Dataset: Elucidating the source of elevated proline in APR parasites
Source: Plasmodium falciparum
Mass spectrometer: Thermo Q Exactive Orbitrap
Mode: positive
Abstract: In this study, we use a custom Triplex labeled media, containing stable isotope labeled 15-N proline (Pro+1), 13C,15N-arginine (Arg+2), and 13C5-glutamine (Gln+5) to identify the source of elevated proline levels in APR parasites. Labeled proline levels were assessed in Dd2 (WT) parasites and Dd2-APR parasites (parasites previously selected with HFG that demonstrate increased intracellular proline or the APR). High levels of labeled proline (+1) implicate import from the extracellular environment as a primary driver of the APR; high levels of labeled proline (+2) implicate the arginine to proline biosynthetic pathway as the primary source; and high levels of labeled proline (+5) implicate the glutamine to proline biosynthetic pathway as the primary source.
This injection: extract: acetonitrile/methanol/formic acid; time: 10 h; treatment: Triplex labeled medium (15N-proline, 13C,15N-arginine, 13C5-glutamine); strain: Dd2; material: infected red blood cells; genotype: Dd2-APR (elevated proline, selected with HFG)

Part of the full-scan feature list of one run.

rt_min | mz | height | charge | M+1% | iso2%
4.14 | 340.048 | 7.4e5 | - | - | -
4.14 | 179.041 | 3.7e5 | - | - | -
4.14 | 214.101 | 2.0e5 | - | - | -
4.14 | 501.055 | 2.6e5 | - | - | -
4.14 | 214.171 | 2.3e5 | - | - | -
4.14 | 389.057 | 1.3e5 | - | - | -
4.17 | 287.044 | 1.9e5 | - | - | -
4.17 | 711.071 | 1.6e5 | - | - | -
4.18 | 298.097 | 3.9e5 | - | - | -
4.18 | 655.316 | 1.8e5 | 1 | 38 | -
4.18 | 133.086 | 1.3e5 | - | - | -
4.19 | 77.038 | 6.4e5 | - | - | -
4.19 | 283.050 | 1.9e5 | - | - | -
4.19 | 336.054 | 5.1e5 | - | - | -
4.19 | 314.092 | 2.6e5 | - | - | -
4.20 | 182.986 | 7.1e5 | - | - | -
4.20 | 111.020 | 4.3e5 | - | - | -
4.20 | 205.928 | 3.3e5 | - | - | -
4.20 | 174.954 | 3.3e5 | - | - | -
4.20 | 131.930 | 3.2e5 | - | - | -
4.20 | 141.959 | 3.2e5 | - | - | -
4.20 | 244.958 | 2.9e5 | - | - | -
4.20 | 205.017 | 2.5e5 | - | - | -
4.20 | 110.522 | 2.4e5 | - | - | -
4.20 | 138.996 | 2.2e5 | - | - | -
4.20 | 221.942 | 2.2e5 | - | - | -
4.20 | 213.983 | 2.0e5 | - | - | -
4.20 | 109.023 | 1.6e5 | - | - | -
4.20 | 112.018 | 1.6e5 | - | - | -
4.20 | 159.969 | 1.5e5 | - | - | -
4.20 | 246.955 | 1.5e5 | - | - | -
4.20 | 99.014 | 1.5e5 | - | - | -
4.20 | 162.904 | 1.3e5 | - | - | -
4.20 | 163.991 | 1.1e5 | - | - | -
4.20 | 214.008 | 2.4e5 | - | - | -
4.20 | 713.068 | 1.8e5 | - | - | -
4.21 | 444.057 | 5.8e5 | - | - | -
4.21 | 715.065 | 1.5e5 | - | - | -
4.22 | 177.044 | 3.9e5 | - | - | -
4.22 | 214.054 | 1.3e5 | - | - | -
